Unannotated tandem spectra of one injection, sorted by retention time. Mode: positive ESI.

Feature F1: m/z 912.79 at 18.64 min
    349.36 1.8
    389.44 1.1
    413.42 1.6
    431.36 1.7
    443.43 2.8
    447.55 2.0
    449.40 14.8
    461.42 9.5
    473.45 1.2
    497.53 1.3
    515.45 1.5
    519.63 1.2
    531.36 2.3
    533.37 1.2
    559.39 1.6
    569.55 2.3
    577.39 1.2
    595.74 1.9
    613.60 6.6
    621.53 6.9
    631.58 3.7
    639.60 15.8
    657.54 70.4
    675.55 42.6
    689.48 2.1
    723.63 1.9
    742.66 100.0
    747.56 1.7
    765.67 6.5
    773.53 1.7
    783.55 10.3
    791.79 4.8
    809.74 27.9
    827.62 34.9
    845.73 8.3
    894.79 12.2

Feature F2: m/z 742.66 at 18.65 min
    293.18 1.8
    349.29 3.7
    389.41 3.6
    431.29 1.4
    443.47 2.0
    447.53 2.7
    449.42 35.3
    461.45 13.9
    515.89 1.7
    531.22 2.5
    533.01 1.7
    595.68 1.8
    621.21 4.8
    631.87 1.3
    639.59 22.4
    657.03 11.1
    657.64 100.0
    675.51 54.4
    689.63 1.3
    693.63 1.9

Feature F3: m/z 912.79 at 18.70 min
    321.15 1.3
    387.50 1.2
    407.44 1.4
    413.35 1.4
    425.43 1.2
    429.60 1.3
    431.43 2.7
    443.44 2.5
    449.39 20.5
    461.49 8.4
    497.44 1.4
    515.48 3.2
    531.49 2.0
    533.42 1.7
    569.45 1.7
    595.68 1.6
    613.58 3.1
    621.59 6.3
    631.52 7.5
    639.51 18.9
    657.58 73.0
    675.50 50.1
    689.72 1.9
    693.79 1.6
    723.59 1.1
    742.57 100.0
    747.67 3.2
    765.61 7.2
    773.48 1.5
    783.59 10.0
    791.74 4.6
    809.65 29.2
    827.63 44.1
    845.74 9.4
    894.70 15.6

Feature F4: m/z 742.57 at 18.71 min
    349.25 2.4
    361.57 1.3
    369.61 2.3
    373.52 1.4
    393.36 1.2
    395.47 1.3
    405.35 5.1
    407.17 3.2
    425.57 1.6
    429.70 1.2
    435.46 1.3
    443.42 6.4
    447.33 1.9
    449.35 37.5
    451.65 1.2
    461.36 14.2
    511.50 1.2
    513.52 4.6
    515.47 2.6
    529.55 1.0
    595.64 1.7
    621.63 3.9
    639.55 19.6
    657.58 100.0
    675.02 8.7
    675.63 67.7
    689.47 1.3
    693.79 5.7

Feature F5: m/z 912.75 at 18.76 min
    405.38 1.7
    407.31 1.2
    417.40 1.1
    429.47 1.3
    431.40 1.5
    443.50 3.9
    447.40 2.1
    449.34 22.3
    461.45 10.0
    497.32 1.8
    513.47 2.0
    515.45 2.1
    531.46 1.9
    595.75 2.1
    603.54 1.7
    613.59 3.9
    621.65 5.2
    631.51 3.0
    639.58 15.0
    645.64 1.3
    657.52 73.5
    675.50 36.3
    689.53 1.0
    723.65 1.7
    742.54 100.0
    747.63 1.3
    765.71 4.4
    773.76 1.9
    783.58 6.4
    791.77 3.2
    809.69 30.8
    827.70 31.7
    845.77 8.2
    894.76 13.6

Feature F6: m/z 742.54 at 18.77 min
    311.30 1.7
    349.39 2.0
    371.49 1.4
    407.43 1.3
    415.47 2.0
    429.29 1.3
    431.70 1.3
    443.32 3.0
    449.35 25.6
    461.45 19.2
    515.31 3.5
    531.31 2.9
    621.57 7.8
    639.57 11.5
    657.54 100.0
    675.55 48.5
    693.66 6.8
    724.32 2.0

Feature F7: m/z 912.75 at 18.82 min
    349.25 1.3
    363.42 1.2
    405.40 1.8
    407.43 1.5
    425.35 1.8
    431.41 1.3
    443.40 2.0
    449.41 20.7
    461.40 9.8
    497.39 1.5
    501.33 1.3
    513.41 1.4
    515.39 1.6
    531.41 1.9
    559.64 1.2
    569.68 1.5
    595.60 1.7
    603.51 1.3
    613.58 4.6
    621.62 3.9
    631.49 5.2
    639.61 15.0
    657.58 72.1
    675.50 45.2
    689.56 1.4
    723.48 1.5
    742.59 100.0
    747.71 3.1
    765.65 6.9
    773.67 1.3
    783.60 10.5
    791.58 4.8
    809.69 29.5
    827.68 34.1
    845.63 11.8
    894.72 15.6

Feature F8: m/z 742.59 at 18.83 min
    307.22 1.8
    309.48 1.8
    349.43 3.2
    361.27 1.0
    365.46 1.6
    377.22 1.4
    405.47 2.6
    407.47 2.7
    429.29 4.1
    431.48 4.6
    447.37 2.3
    449.38 33.6
    461.46 18.9
    469.51 1.5
    513.35 1.4
    531.30 4.0
    533.36 1.7
    621.46 7.6
    639.59 25.1
    657.60 100.0
    675.55 87.9
    689.67 2.4
    693.55 5.6
    724.29 1.0

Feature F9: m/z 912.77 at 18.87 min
    331.24 1.0
    387.36 1.2
    389.31 1.2
    405.31 1.6
    417.41 1.2
    431.30 2.0
    443.34 2.1
    447.37 1.5
    449.36 18.0
    461.34 8.3
    501.24 1.2
    515.51 1.4
    531.33 1.9
    555.46 1.7
    569.54 1.5
    577.43 1.3
    581.62 1.1
    613.63 3.7
    621.53 6.9
    631.58 5.9
    639.59 17.0
    657.58 67.1
    675.60 38.3
    741.39 1.0
    742.60 100.0
    747.60 3.0
    765.67 3.6
    773.65 1.4
    783.50 6.2
    791.68 3.0
    809.61 25.8
    827.70 32.9
    845.68 6.9
    894.74 14.6

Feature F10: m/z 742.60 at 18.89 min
    332.73 2.0
    349.48 2.3
    383.34 1.1
    389.22 4.1
    405.20 3.4
    411.37 2.3
    443.39 1.7
    447.32 3.8
    449.32 20.1
    461.39 19.7
    469.39 1.4
    533.19 1.5
    559.60 1.1
    613.50 2.1
    621.69 3.7
    631.48 1.2
    639.62 25.9
    657.57 100.0
    674.98 7.0
    675.60 56.2
    689.73 2.0
    693.50 3.1
    724.78 1.6

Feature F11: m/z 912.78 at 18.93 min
    405.37 1.1
    417.34 1.1
    425.52 1.2
    429.55 1.1
    431.41 1.6
    443.44 2.0
    447.39 1.2
    449.34 16.6
    461.46 8.2
    513.54 1.5
    515.40 2.0
    531.29 1.8
    533.48 1.6
    569.54 1.2
    595.59 1.6
    613.62 4.4
    621.55 3.9
    631.62 3.2
    639.52 16.6
    657.61 66.4
    675.56 42.0
    689.61 2.0
    723.65 1.1
    742.54 100.0
    765.55 3.7
    773.66 1.7
    783.66 7.0
    791.69 5.2
    809.62 22.6
    827.75 32.5
    845.67 10.9
    894.70 9.8

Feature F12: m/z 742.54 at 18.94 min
    303.51 1.0
    331.33 2.3
    377.47 1.9
    407.33 1.4
    429.39 3.0
    431.08 1.0
    435.23 1.2
    447.56 4.0
    449.41 31.2
    461.44 18.9
    481.40 1.1
    531.30 2.8
    559.82 1.1
    577.43 1.3
    595.46 2.1
    603.77 1.5
    613.70 3.1
    621.63 2.5
    639.60 21.7
    657.59 100.0
    675.57 53.4
    693.61 2.2
    724.54 3.0

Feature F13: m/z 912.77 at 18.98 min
    321.50 1.1
    349.16 1.1
    405.30 2.1
    417.33 1.6
    431.43 1.5
    443.52 4.2
    447.35 1.2
    449.37 21.0
    461.43 11.8
    479.24 1.1
    497.49 1.7
    515.47 3.4
    531.38 2.5
    555.42 1.7
    569.55 1.7
    585.75 1.1
    595.62 2.0
    613.53 6.5
    621.61 5.2
    627.59 1.7
    631.51 6.5
    639.58 17.5
    657.50 84.3
    675.56 48.8
    689.67 1.5
    742.10 10.8
    742.71 100.0
    747.72 2.7
    765.65 6.6
    783.65 10.6
    791.68 5.4
    809.76 26.2
    827.74 46.9
    845.63 9.6
    894.69 12.6

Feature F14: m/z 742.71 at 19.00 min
    265.37 1.7
    275.51 1.5
    331.23 2.8
    349.26 1.2
    389.35 2.4
    405.26 1.4
    407.28 3.3
    413.46 2.2
    447.06 2.6
    449.34 29.5
    461.42 21.7
    515.41 2.8
    531.39 1.9
    603.62 2.3
    621.69 12.4
    639.67 22.8
    657.55 100.0
    675.50 77.9
    693.78 1.9
    724.83 1.8

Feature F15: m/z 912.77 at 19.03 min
    349.21 1.4
    387.35 1.1
    429.26 1.0
    431.39 1.4
    443.43 1.8
    447.37 1.7
    449.41 15.5
    461.34 8.5
    497.49 1.3
    515.46 1.1
    531.30 2.3
    595.51 2.2
    603.56 1.4
    609.44 1.3
    613.64 4.4
    621.52 4.5
    631.59 3.8
    639.61 14.5
    657.50 66.3
    675.55 41.4
    689.60 1.2
    742.65 100.0
    747.52 1.2
    765.69 4.5
    773.66 2.0
    783.57 8.6
    791.72 4.7
    809.10 1.6
    809.74 20.3
    827.64 30.6
    845.68 6.5
    894.63 13.2

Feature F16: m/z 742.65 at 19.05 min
    229.09 1.1
    309.35 2.0
    331.29 1.4
    349.25 2.6
    407.36 3.9
    429.46 1.4
    431.37 1.0
    447.19 2.5
    449.29 25.9
    461.50 13.1
    481.45 1.3
    497.43 1.0
    513.48 1.1
    531.32 1.7
    533.51 1.2
    577.51 1.4
    595.69 1.4
    621.64 4.0
    639.45 13.8
    657.55 100.0
    675.45 39.4
    693.42 2.8

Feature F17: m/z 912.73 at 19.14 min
    349.34 1.7
    387.27 1.1
    405.45 1.2
    407.48 1.2
    413.39 1.3
    429.32 2.6
    431.35 1.2
    443.37 2.8
    447.51 1.4
    449.40 23.3
    461.35 8.8
    497.56 1.3
    515.43 1.5
    531.35 1.3
    569.47 1.2
    577.69 1.4
    595.62 1.8
    613.57 5.8
    621.57 4.5
    631.58 5.3
    639.60 15.3
    645.61 1.0
    657.59 68.3
    675.49 41.8
    689.58 1.2
    705.70 1.0
    723.40 1.1
    742.58 100.0
    747.72 1.8
    765.67 6.9
    783.55 5.5
    791.74 5.5
    809.60 25.1
    827.65 31.4
    845.70 6.6
    894.76 13.4

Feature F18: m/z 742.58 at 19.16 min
    253.16 1.2
    303.60 1.2
    349.51 1.6
    367.10 1.2
    371.57 1.3
    389.31 1.7
    405.32 1.3
    425.69 1.9
    447.32 4.4
    449.37 27.7
    461.45 13.7
    513.41 3.1
    533.58 1.0
    577.84 1.0
    621.66 3.9
    639.53 18.2
    657.58 100.0
    675.54 65.8
    689.20 1.7
    693.56 1.8

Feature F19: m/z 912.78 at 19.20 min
    405.37 1.6
    407.29 1.6
    429.47 1.7
    431.46 1.0
    443.42 1.9
    447.42 1.7
    449.40 17.9
    461.47 7.6
    497.47 1.1
    513.41 1.2
    515.48 1.8
    531.39 2.7
    569.52 1.9
    577.55 1.1
    595.58 3.3
    603.53 1.1
    613.47 3.4
    621.61 5.4
    631.63 4.8
    639.52 14.1
    657.50 70.4
    675.55 43.8
    693.58 1.6
    723.63 2.1
    742.59 100.0
    747.74 2.8
    765.70 4.1
    783.63 9.6
    791.80 4.4
    809.74 25.3
    827.64 34.6
    845.66 7.9
    894.62 12.9

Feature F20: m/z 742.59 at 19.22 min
    387.34 1.2
    407.27 2.0
    429.36 3.0
    431.36 3.3
    443.40 2.1
    447.39 2.0
    449.45 24.0
    461.36 7.7
    481.61 1.2
    513.61 1.5
    531.62 2.4
    573.38 1.7
    595.48 2.5
    621.46 3.5
    631.71 1.7
    639.59 19.1
    657.57 100.0
    675.59 62.7
    690.01 1.1
    693.78 1.3

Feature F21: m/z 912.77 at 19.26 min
    349.24 1.5
    375.31 1.2
    407.26 1.5
    413.36 1.3
    417.40 1.1
    431.25 1.8
    443.41 2.5
    449.41 19.8
    461.35 8.0
    497.43 2.4
    501.51 1.6
    515.41 2.3
    531.40 2.7
    559.36 1.7
    569.57 1.7
    577.79 1.5
    595.57 1.8
    603.47 1.4
    613.61 4.9
    621.64 5.9
    631.60 3.6
    639.56 18.5
    657.59 74.5
    675.52 45.8
    693.53 1.3
    723.69 1.3
    742.57 100.0
    747.68 2.9
    765.50 3.8
    783.63 9.5
    791.79 4.5
    809.61 24.8
    827.71 35.3
    845.63 8.1
    894.64 9.4

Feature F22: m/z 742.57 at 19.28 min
    293.36 1.6
    349.28 1.9
    353.41 1.1
    369.25 1.5
    389.40 1.5
    407.37 1.5
    429.54 2.4
    443.43 2.0
    445.52 1.3
    447.42 1.6
    449.46 13.5
    461.43 16.3
    479.44 1.4
    512.61 1.0
    531.53 1.5
    621.65 3.3
    639.58 24.0
    657.55 100.0
    671.79 1.6
    675.62 55.8
    693.65 6.5

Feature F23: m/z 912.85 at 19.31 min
    389.29 1.2
    405.48 1.2
    413.33 1.7
    417.32 2.0
    431.33 1.8
    443.51 1.3
    447.31 2.3
    449.43 21.2
    461.42 11.2
    469.33 1.2
    479.35 1.2
    515.46 2.8
    531.35 1.2
    541.51 1.4
    569.57 1.2
    603.63 1.2
    613.47 4.0
    621.59 4.2
    631.48 6.1
    639.64 23.4
    645.63 1.0
    657.56 77.0
    675.58 41.2
    742.62 100.0
    747.78 3.1
    765.66 6.2
    773.64 1.4
    783.62 9.8
    791.71 4.0
    809.64 28.0
    827.68 35.6
    845.52 9.2
    894.62 14.2

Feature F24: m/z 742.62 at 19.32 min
    243.26 1.7
    331.53 2.8
    349.34 1.4
    389.45 3.4
    405.41 3.3
    407.47 1.2
    431.38 4.0
    443.35 1.6
    447.22 5.1
    449.40 29.3
    451.44 1.1
    461.49 9.3
    515.60 1.2
    531.51 1.2
    613.44 4.3
    621.41 5.1
    639.60 21.9
    657.59 100.0
    675.45 59.3
    693.47 3.6

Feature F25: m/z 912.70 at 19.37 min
    405.39 2.4
    413.45 1.1
    429.45 1.4
    443.41 2.1
    449.34 22.9
    461.44 11.2
    513.26 1.0
    515.40 2.3
    531.23 1.1
    541.49 1.2
    559.55 1.3
    569.63 2.3
    577.50 1.2
    595.59 2.1
    603.63 1.3
    613.57 5.2
    621.52 5.9
    631.61 7.0
    639.61 20.2
    657.48 75.0
    675.56 45.8
    689.48 1.5
    723.64 1.6
    742.55 100.0
    747.72 2.0
    765.67 4.0
    773.66 1.3
    783.65 8.1
    791.71 4.9
    809.65 27.3
    827.73 36.2
    845.60 7.9
    894.74 14.4

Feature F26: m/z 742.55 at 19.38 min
    321.22 1.1
    331.27 1.1
    349.17 1.5
    399.33 1.2
    407.53 4.5
    429.33 1.8
    431.58 1.3
    449.34 25.9
    461.47 17.5
    479.72 1.7
    513.44 1.0
    531.22 1.9
    621.51 3.9
    639.58 16.3
    657.54 100.0
    675.49 50.4
    693.56 3.7

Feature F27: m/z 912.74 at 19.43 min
    293.19 1.5
    389.13 1.4
    405.32 1.3
    407.42 1.4
    431.44 2.2
    443.36 2.6
    449.32 21.0
    461.40 9.7
    501.37 1.7
    513.43 1.4
    515.53 2.7
    531.28 1.7
    533.44 1.4
    559.38 2.6
    569.45 2.0
    595.65 2.0
    603.53 2.9
    607.57 1.1
    613.53 3.8
    621.65 6.7
    631.54 3.3
    639.61 15.3
    657.52 75.6
    675.53 41.4
    723.71 1.4
    742.55 100.0
    747.73 2.1
    755.72 1.3
    765.65 5.8
    783.00 1.2
    783.70 5.6
    791.71 5.4
    809.69 25.5
    827.65 34.0
    845.58 8.5
    894.67 14.3

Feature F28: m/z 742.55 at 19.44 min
    247.32 1.3
    324.81 1.8
    349.33 1.6
    365.16 1.7
    387.34 1.7
    389.42 1.4
    399.45 2.1
    405.52 1.8
    409.35 1.1
    413.64 2.4
    443.23 1.7
    449.39 26.5
    461.39 12.7
    469.49 1.3
    495.58 1.3
    511.55 2.2
    515.65 1.1
    575.45 1.2
    595.72 1.8
    597.63 1.1
    603.49 1.0
    621.47 6.0
    627.26 2.0
    639.52 18.9
    657.62 100.0
    674.99 8.7
    675.64 56.9
    693.44 3.5
    696.08 1.8
    724.67 2.1

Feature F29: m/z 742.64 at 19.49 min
    349.22 2.2
    407.45 1.2
    429.24 1.8
    431.44 1.7
    443.60 1.4
    447.56 3.0
    449.32 22.4
    461.45 7.3
    497.36 1.1
    531.41 2.6
    595.58 1.5
    621.59 8.3
    639.59 16.5
    657.52 100.0
    675.52 64.0
    689.58 1.0
    693.58 3.3

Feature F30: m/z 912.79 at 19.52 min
    349.32 1.6
    405.40 1.1
    407.43 1.6
    429.30 1.5
    443.53 1.7
    447.29 1.1
    449.39 20.4
    461.36 9.7
    497.48 1.2
    515.52 1.1
    531.03 1.3
    569.42 1.7
    595.58 1.7
    603.63 1.3
    613.61 5.0
    621.61 5.6
    631.63 6.3
    639.63 17.9
    657.60 74.1
    675.56 43.7
    693.50 1.8
    723.67 1.4
    742.62 100.0
    747.75 2.9
    765.60 5.5
    773.75 1.2
    783.02 1.1
    783.66 8.6
    791.65 4.7
    809.71 30.2
    827.71 35.5
    845.70 9.8
    894.72 13.1

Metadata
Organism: Celastrus orbiculatus
Mass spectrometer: Thermo LTQ
Project: 20200424 Celastrace orbiculatus CBNU
Tags: Dihydroagarofuran
